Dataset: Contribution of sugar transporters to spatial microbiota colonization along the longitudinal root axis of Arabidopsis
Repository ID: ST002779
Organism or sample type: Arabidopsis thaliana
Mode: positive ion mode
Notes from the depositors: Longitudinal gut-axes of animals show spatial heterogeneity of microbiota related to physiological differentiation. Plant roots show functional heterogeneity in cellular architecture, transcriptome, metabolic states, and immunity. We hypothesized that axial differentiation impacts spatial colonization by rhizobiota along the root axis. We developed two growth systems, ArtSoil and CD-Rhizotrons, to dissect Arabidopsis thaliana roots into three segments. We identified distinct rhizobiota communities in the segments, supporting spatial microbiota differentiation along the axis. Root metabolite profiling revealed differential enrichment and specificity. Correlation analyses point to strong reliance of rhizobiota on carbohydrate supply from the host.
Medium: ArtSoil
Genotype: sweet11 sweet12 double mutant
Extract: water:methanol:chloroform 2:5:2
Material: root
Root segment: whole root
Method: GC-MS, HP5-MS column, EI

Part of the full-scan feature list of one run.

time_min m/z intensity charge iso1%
5.84 150.0 3.7e3 - -
5.84 151.0 2.6e3 - -
5.84 86.1 7.6e3 - -
5.84 160.1 5.5e3 1 10
5.84 142.0 2.2e3 - -
5.85 129.0 2.4e3 - -
5.86 219.1 3.1e3 1 21
5.90 146.1 3.8e3 - -
5.92 97.0 5.6e3 - -
5.92 120.0 2.4e3 - -
5.92 241.0 2.3e3 1 15
5.92 95.0 2.1e3 - -
5.92 122.0 1.3e4 1 15
5.92 136.0 8.8e3 - -
5.92 137.0 3.6e3 - -
5.92 93.0 2.7e3 - -
5.92 83.0 2.7e3 - -
5.92 96.0 2.6e3 - -
5.92 197.0 2.2e3 1 23
5.92 92.0 2.2e3 - -
5.93 67.0 2.7e3 - -
5.93 138.0 2.4e3 - -
5.93 181.1 8.5e3 1 11
5.93 112.1 3.9e3 - -
5.95 191.0 1.3e4 1 20
5.95 265.0 3.0e3 1 29
5.95 263.0 2.6e3 - -
5.95 279.0 7.9e3 1 31
5.95 193.0 5.2e3 1 17
5.95 247.0 4.3e3 - -
5.95 189.0 4.2e3 1 21
5.95 205.0 2.1e3 - -
5.96 176.9 3.0e3 1 21
5.97 154.0 6.2e3 - -
5.98 113.1 4.5e3 - -
5.98 115.0 3.4e3 - -
5.98 87.0 3.3e3 - -
5.98 171.1 4.3e3 1 16
5.98 97.0 4.2e3 - -
5.99 146.1 3.8e3 - -
